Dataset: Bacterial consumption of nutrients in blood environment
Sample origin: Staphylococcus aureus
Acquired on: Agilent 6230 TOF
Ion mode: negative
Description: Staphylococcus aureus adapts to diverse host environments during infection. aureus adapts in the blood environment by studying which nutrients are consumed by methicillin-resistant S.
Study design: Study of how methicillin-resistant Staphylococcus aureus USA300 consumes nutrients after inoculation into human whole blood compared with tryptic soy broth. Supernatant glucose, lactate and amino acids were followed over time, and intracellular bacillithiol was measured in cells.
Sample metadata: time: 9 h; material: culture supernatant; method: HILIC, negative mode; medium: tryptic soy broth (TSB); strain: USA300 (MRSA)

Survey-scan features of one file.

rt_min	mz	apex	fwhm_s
0.65	132.918	1.4e5	63
0.75	237.984	9.1e5	6
0.75	188.987	3.0e5	5
0.75	217.016	2.1e5	5
0.75	203.001	1.9e5	5
0.75	112.937	1.4e5	6
0.75	226.016	5.4e4	6
0.77	187.006	7.4e5	6
0.78	305.069	1.9e5	7
0.80	126.952	1.4e6	8
0.80	124.983	1.1e5	7
0.80	605.122	1.1e5	8
0.80	1047.954	9.0e4	10
0.80	269.978	7.1e4	7
0.80	170.942	5.5e4	8
0.82	303.963	7.9e4	5
0.82	110.974	5.7e4	9
0.83	227.973	3.6e5	6
0.85	271.989	1.2e6	8
0.85	80.916	5.2e5	8
0.85	78.918	5.2e5	8
0.85	257.974	3.6e5	7
0.85	124.923	1.8e5	8
0.85	178.840	1.8e5	6
0.85	222.763	1.0e5	12
0.85	224.761	7.9e4	12
0.87	206.995	1.6e5	9
0.87	302.000	1.4e5	6
0.88	485.281	1.3e5	7
0.88	311.000	7.2e4	7
1.02	209.807	5.0e4	7
1.03	173.008	6.7e6	11
1.03	129.018	4.4e5	13
1.03	85.029	2.0e5	12
1.03	174.838	1.5e5	8
1.03	115.001	9.9e4	6
1.03	176.832	5.8e4	6
1.05	329.151	6.1e4	4
1.08	199.806	8.6e4	21
1.08	298.119	5.3e4	3
1.10	165.018	1.8e5	7
1.10	200.092	1.7e5	5
1.10	236.069	1.4e5	3
1.10	357.165	1.1e5	4
1.10	314.115	7.4e4	5
1.10	335.136	5.9e4	4
1.12	165.054	1.3e6	5
1.12	201.031	1.1e6	5
1.12	258.097	2.1e5	4
1.12	535.109	1.4e5	5
1.12	343.150	1.0e5	4
1.12	294.075	6.6e4	4
1.13	244.081	3.5e5	5
1.13	565.120	1.7e5	4
1.13	280.060	1.0e5	5
1.13	270.090	7.6e4	5
1.13	329.135	7.6e4	4
1.13	220.028	6.4e4	6
1.13	362.022	6.3e4	21
1.13	157.011	5.3e4	6
1.13	230.099	5.2e4	5
1.15	167.047	1.3e6	4
1.15	131.070	1.3e6	4
1.15	373.124	2.1e5	4
1.15	595.130	1.5e5	4
1.15	268.093	8.2e4	5
1.15	181.049	6.9e4	5
1.15	263.148	5.3e4	3
1.15	387.142	5.0e4	5
1.17	315.119	1.9e6	4
1.17	145.013	8.1e5	5
1.17	175.023	4.6e5	5
1.17	135.970	1.8e5	14
1.17	272.070	1.7e5	3
1.17	631.247	1.3e5	4
1.17	274.063	1.1e5	3
1.17	187.023	1.1e5	3
1.17	138.970	8.0e4	7
1.17	481.151	6.2e4	4
1.17	140.996	5.5e4	6
1.17	260.040	5.3e4	3
1.18	103.003	2.9e6	4
1.18	117.019	1.5e6	4
1.18	59.014	5.0e5	4
1.18	216.050	2.1e5	5
1.18	516.183	1.7e5	4
1.18	168.980	1.1e5	13
1.18	238.986	1.1e5	10
1.18	355.067	9.7e4	4
1.18	87.008	6.9e4	12
1.18	73.029	6.9e4	5
1.18	313.056	5.1e4	4
1.20	238.084	5.0e5	4
1.20	202.107	2.0e5	4
1.20	240.081	1.7e5	5
1.20	161.045	1.3e5	10
1.20	359.061	9.3e4	4
1.20	205.034	8.7e4	4
1.22	405.028	2.0e5	4
1.22	111.008	1.4e5	9
1.22	389.072	5.6e4	4
1.23	191.019	1.9e7	10
1.23	504.148	8.2e4	13
1.25	416.130	5.4e5	18
1.25	203.017	1.2e5	9
1.25	347.144	5.7e4	11
1.25	608.158	5.7e4	5
1.25	833.270	5.4e4	4
1.27	179.055	1.2e6	7
1.27	133.013	3.4e5	8
1.27	646.257	1.4e5	4
1.27	147.029	1.3e5	11
1.27	210.053	6.6e4	4
1.27	174.073	6.1e4	7
1.27	207.003	5.6e4	6
1.28	89.024	6.2e6	8
1.28	125.000	3.9e6	7
1.28	135.029	7.3e5	9
1.28	134.864	4.3e5	5
1.28	132.867	4.1e5	5
1.28	177.039	1.9e5	10
1.28	136.862	1.5e5	5
1.28	1108.044	1.2e5	10
1.28	136.888	1.2e5	6
1.28	196.037	6.4e4	10
1.28	213.015	5.5e4	9
1.30	133.048	4.6e5	7
1.30	147.064	1.8e5	10
1.30	243.967	1.1e5	9
1.30	185.041	7.6e4	10
1.30	160.060	5.4e4	11
1.32	187.041	5.1e6	7
1.32	186.044	1.3e6	8
1.32	119.034	5.0e5	10
1.32	183.041	1.2e5	10
1.33	218.066	1.8e5	9
1.35	217.050	6.1e4	8
1.38	774.329	5.0e4	11
1.50	646.258	2.2e5	5
1.50	215.065	1.1e5	6
1.50	248.076	9.3e4	15
1.50	176.054	7.1e4	12
1.50	369.044	6.2e4	4
1.50	204.049	5.4e4	19
1.50	433.087	5.3e4	8
1.52	311.079	1.6e5	4
1.52	468.146	6.8e4	5
1.52	175.034	6.1e4	14
1.52	672.239	6.1e4	3
1.52	590.226	5.5e4	4
1.52	299.038	5.3e4	6
1.52	307.013	4.9e4	7
1.53	277.095	8.2e5	4
1.53	355.064	6.5e5	4
1.53	443.177	3.6e5	5
1.53	582.313	3.4e5	3
1.53	376.163	2.0e5	4
1.53	454.132	1.8e5	3
1.53	404.146	1.7e5	3
1.53	271.990	1.7e5	8
1.53	238.985	9.3e4	13
1.53	550.224	8.8e4	4
1.53	378.154	8.1e4	4
1.53	480.164	5.7e4	4
1.55	370.161	2.9e6	4
1.55	469.230	1.5e6	4
1.55	483.246	1.4e6	3
1.55	241.118	4.8e5	4
1.55	166.965	3.7e5	6
1.55	339.094	3.3e5	3
1.55	168.980	1.9e5	8
1.55	114.933	1.5e5	8
1.55	174.040	1.5e5	18
1.55	193.030	1.3e5	13
1.55	502.205	1.3e5	4
1.55	144.029	8.9e4	6
1.55	184.975	8.3e4	6
1.55	377.157	8.0e4	8
1.57	257.077	7.1e6	5
1.57	128.034	5.5e6	5
1.57	356.146	3.0e6	4
1.57	164.011	2.9e6	8
1.57	209.029	2.6e6	9
1.57	112.936	1.5e6	9
1.57	226.011	1.3e6	6
1.57	166.008	9.5e5	8
1.57	388.118	6.1e5	4
1.57	223.045	3.7e5	13
1.57	165.019	1.8e5	6
1.57	275.088	1.7e5	12
1.57	242.026	1.5e5	5
1.57	586.254	7.9e4	4
1.57	136.990	7.3e4	7
1.57	180.981	6.5e4	11
1.57	197.012	6.4e4	11
1.57	476.154	6.3e4	20
1.57	213.007	6.0e4	10
1.57	441.200	5.7e4	4
1.57	163.059	5.1e4	9
1.57	379.119	4.8e4	6
1.58	455.214	2.3e6	4
1.58	487.186	9.7e5	4
1.58	227.102	7.3e5	4
1.58	499.204	3.7e5	6
1.58	146.045	2.2e5	5
1.58	357.054	2.2e5	5
1.58	295.052	2.2e5	5
1.58	554.283	1.6e5	4
1.58	540.266	1.2e5	4
1.58	374.155	1.1e5	5
1.58	362.147	9.0e4	4
1.58	427.182	8.1e4	6
1.58	392.123	6.8e4	4
1.58	407.163	6.2e4	5
1.58	655.296	5.7e4	5
1.58	440.120	5.6e4	4
1.58	585.259	5.0e4	5
1.58	536.207	5.0e4	4
1.60	263.079	1.3e6	5
1.60	325.080	1.1e6	5
1.60	341.048	7.2e5	5
1.60	135.029	5.4e5	7
1.60	155.010	2.7e5	7
1.60	149.044	2.0e5	8
1.60	454.122	1.3e5	8
1.60	182.021	9.5e4	6
1.60	468.137	9.4e4	6
1.60	157.008	9.1e4	6
1.60	365.103	8.5e4	5
1.60	463.161	8.0e4	4
1.60	522.191	7.3e4	7
1.60	424.145	6.2e4	5
1.62	237.984	4.2e5	15
1.62	135.970	2.9e5	14
1.62	597.180	2.5e5	5
1.62	525.162	1.9e5	5
1.62	348.132	1.8e5	5
1.62	419.067	1.8e5	7
1.62	244.022	7.5e4	5
1.62	423.058	6.3e4	6
1.63	307.006	6.7e5	7
1.63	134.891	6.2e5	12
1.63	426.103	2.3e5	5
1.63	322.975	2.0e5	7
1.63	410.132	1.6e5	6
1.63	247.023	8.6e4	5
1.63	541.154	8.5e4	8
1.63	321.018	6.7e4	7
1.65	210.913	1.5e5	6
1.65	210.956	6.4e4	6
1.65	78.959	5.9e4	13
1.65	225.007	5.2e4	11
1.65	178.840	5.2e4	6
1.65	508.113	5.0e4	4
1.67	132.945	6.0e5	10
1.67	194.945	5.1e5	6
1.67	61.988	3.5e5	15
1.67	292.922	3.5e5	5
1.67	557.132	2.8e5	6
1.67	134.939	2.3e5	10
1.67	142.974	8.0e4	9
1.67	261.064	7.4e4	8
1.67	396.114	5.8e4	11
1.67	412.088	5.0e4	7
1.68	355.054	6.3e5	7
1.68	453.031	1.1e5	6
1.68	371.024	8.9e4	7
1.68	439.016	7.2e4	6
1.68	263.016	5.9e4	8
1.70	341.039	4.2e5	6
1.70	453.095	7.4e4	7
1.70	686.175	6.6e4	8
1.70	440.139	6.1e4	4
1.70	484.098	6.1e4	8
1.70	459.157	5.8e4	14
1.70	467.115	5.5e4	7
1.70	357.006	4.8e4	5
1.72	477.210	6.4e4	7
1.73	501.147	2.5e5	6
1.73	487.131	1.4e5	7
1.73	413.061	1.4e5	4
1.73	427.076	1.4e5	4
1.73	378.143	1.3e5	7
1.73	515.162	9.7e4	7
1.73	313.018	9.1e4	5
1.73	463.194	5.4e4	7
1.73	379.028	4.8e4	5
1.75	243.061	1.1e6	7
1.75	257.077	8.5e5	8
1.75	369.069	1.9e5	5
1.75	168.989	1.5e5	5
1.75	588.198	9.8e4	8
1.75	349.053	7.2e4	5
1.75	958.973	6.8e4	27
1.75	572.219	6.0e4	6
1.75	586.234	4.9e4	7
1.77	80.974	6.3e6	16
1.77	334.116	2.7e5	6
1.77	165.039	1.7e5	8
1.77	174.837	1.5e5	8
1.77	291.096	7.8e4	5
1.77	267.073	7.7e4	6
1.77	345.102	7.3e4	5
1.77	386.118	5.8e4	6
1.77	457.164	4.9e4	4
1.78	235.048	1.7e6	6
1.78	134.865	1.5e6	8
1.78	199.071	7.8e5	6
1.78	399.151	7.2e5	4
1.78	364.127	6.8e5	6
1.78	379.135	6.1e5	6
1.78	170.832	5.1e5	3
1.78	168.835	3.3e5	3
1.78	359.118	2.2e5	6
1.78	197.806	1.6e5	7
1.78	195.809	1.3e5	6
1.78	253.058	1.1e5	6
1.78	528.230	9.9e4	5
1.78	92.927	9.7e4	7
1.78	171.830	9.3e4	8
1.78	167.835	8.4e4	10
1.78	199.804	8.2e4	6
1.78	217.080	7.8e4	7
1.78	320.100	7.0e4	5
1.78	94.924	6.4e4	6
1.78	185.021	6.3e4	15
1.78	498.219	6.2e4	4
1.78	417.161	5.7e4	5
1.80	132.867	1.4e6	7
1.80	179.055	1.1e6	6
1.80	955.972	9.1e5	33
1.80	136.863	5.8e5	9
1.80	215.032	2.1e5	6
1.80	169.833	1.3e5	10
1.80	138.859	7.5e4	7
1.80	328.149	7.0e4	6
1.80	602.210	5.5e4	4
1.82	305.019	2.8e5	3
1.82	311.054	2.5e5	4
1.82	291.038	2.0e5	3
1.82	257.032	1.8e5	4
1.82	110.975	1.1e5	3
1.82	275.043	9.6e4	3
1.82	554.166	6.4e4	5
1.82	424.136	5.0e4	4
1.83	402.994	7.9e5	4
1.83	225.006	4.1e5	3
1.83	505.097	2.3e5	3
1.83	634.175	1.5e5	4
1.83	208.951	1.3e5	4
1.83	322.983	1.2e5	3
1.83	549.087	1.2e5	4
1.83	319.042	1.2e5	4
1.83	500.971	1.1e5	4
1.83	813.255	1.1e5	4
1.83	166.974	1.1e5	6
1.83	563.102	6.8e4	3
1.83	405.069	6.0e4	4
1.83	900.287	5.4e4	4
1.83	1080.355	5.2e4	3
1.85	297.048	3.8e5	6
1.85	395.026	2.4e5	5
1.85	341.039	1.5e5	5
1.85	236.956	1.3e5	4
1.85	484.098	5.7e4	5
1.87	277.032	5.6e5	8
1.87	426.124	2.9e5	6
1.87	144.922	2.9e5	11
1.87	872.307	2.5e5	7
1.87	524.103	1.4e5	7
1.87	774.330	1.0e5	11
1.87	263.016	4.9e4	8
1.88	375.009	7.1e4	7
1.92	307.006	2.5e5	11
1.92	112.936	2.3e5	13
1.92	196.893	7.5e4	12
1.93	327.059	5.3e5	9
1.93	425.036	4.2e5	9
1.93	229.082	8.5e4	9
1.93	412.105	6.6e4	7
1.95	453.197	1.4e5	9
1.97	551.176	1.5e6	10
1.97	293.021	2.6e5	6
1.97	700.172	7.9e4	16
1.97	907.403	5.7e4	7
1.97	1005.381	5.2e4	8
1.97	456.101	5.2e4	10
1.98	649.152	2.6e5	12
1.98	210.913	1.4e5	15
1.98	769.110	1.2e5	12
2.02	313.043	3.1e5	14
2.02	867.087	7.4e4	14
2.07	411.020	4.8e5	14
2.08	508.997	5.9e4	13
2.22	294.926	2.0e5	37
2.22	510.858	1.9e5	35
2.22	488.876	1.1e5	30
2.25	452.105	8.3e4	13
2.25	196.949	6.9e4	44
2.27	292.922	7.5e6	37
